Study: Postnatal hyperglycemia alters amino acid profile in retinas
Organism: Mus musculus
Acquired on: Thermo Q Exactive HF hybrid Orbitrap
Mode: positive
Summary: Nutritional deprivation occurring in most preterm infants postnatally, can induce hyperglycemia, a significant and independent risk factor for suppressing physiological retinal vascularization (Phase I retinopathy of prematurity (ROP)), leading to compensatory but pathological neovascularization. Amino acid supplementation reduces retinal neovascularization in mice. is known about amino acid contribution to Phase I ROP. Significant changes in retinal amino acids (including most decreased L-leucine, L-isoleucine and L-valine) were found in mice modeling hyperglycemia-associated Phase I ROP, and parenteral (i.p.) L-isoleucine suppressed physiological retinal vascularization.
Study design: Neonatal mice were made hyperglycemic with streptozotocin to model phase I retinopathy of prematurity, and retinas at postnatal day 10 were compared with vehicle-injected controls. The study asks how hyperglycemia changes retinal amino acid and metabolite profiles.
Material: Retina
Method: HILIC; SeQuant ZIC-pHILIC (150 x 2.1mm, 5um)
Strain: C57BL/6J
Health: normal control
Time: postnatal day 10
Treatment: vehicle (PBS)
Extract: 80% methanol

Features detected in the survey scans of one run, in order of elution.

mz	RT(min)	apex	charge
147.9618	11.71	2.5e5	-
136.0637	11.71	1.7e5	-
456.0845	11.71	1.3e5	-
176.0128	11.71	1.0e5	-
78.2670	11.71	6.9e4	-
183.9388	11.74	3.3e5	-
331.0694	11.74	3.2e5	-
183.8930	11.74	2.6e5	-
184.7661	11.74	2.5e5	-
183.3842	11.74	2.4e5	-
339.1079	11.74	2.4e5	-
331.1259	11.74	2.3e5	-
147.9951	11.74	1.6e5	-
184.1279	11.74	1.4e5	-
628.3144	11.74	1.3e5	-
184.0385	11.74	1.1e5	-
184.2396	11.74	9.9e4	-
70.0376	11.74	9.5e4	-
100.5295	11.74	8.7e4	-
69.8122	11.74	5.4e4	-
127.0867	11.76	2.2e5	-
156.0418	11.76	2.1e5	-
359.1686	11.76	1.6e5	-
461.6208	11.76	1.5e5	-
104.0138	11.76	1.2e5	-
145.0971	11.76	1.2e5	-
133.8418	11.76	1.2e5	-
226.1928	11.76	1.1e5	-
129.0740	11.76	1.0e5	-
88.3567	11.76	1.0e5	-
104.1460	11.76	1.0e5	-
339.1426	11.76	9.6e4	-
103.7793	11.76	7.0e4	-
104.1072	11.79	3.9e5	-
118.0865	11.79	2.8e5	-
263.0537	11.79	2.7e5	-
353.1081	11.79	2.6e5	-
120.1021	11.79	2.3e5	-
183.3887	11.79	2.1e5	-
184.7610	11.79	2.0e5	-
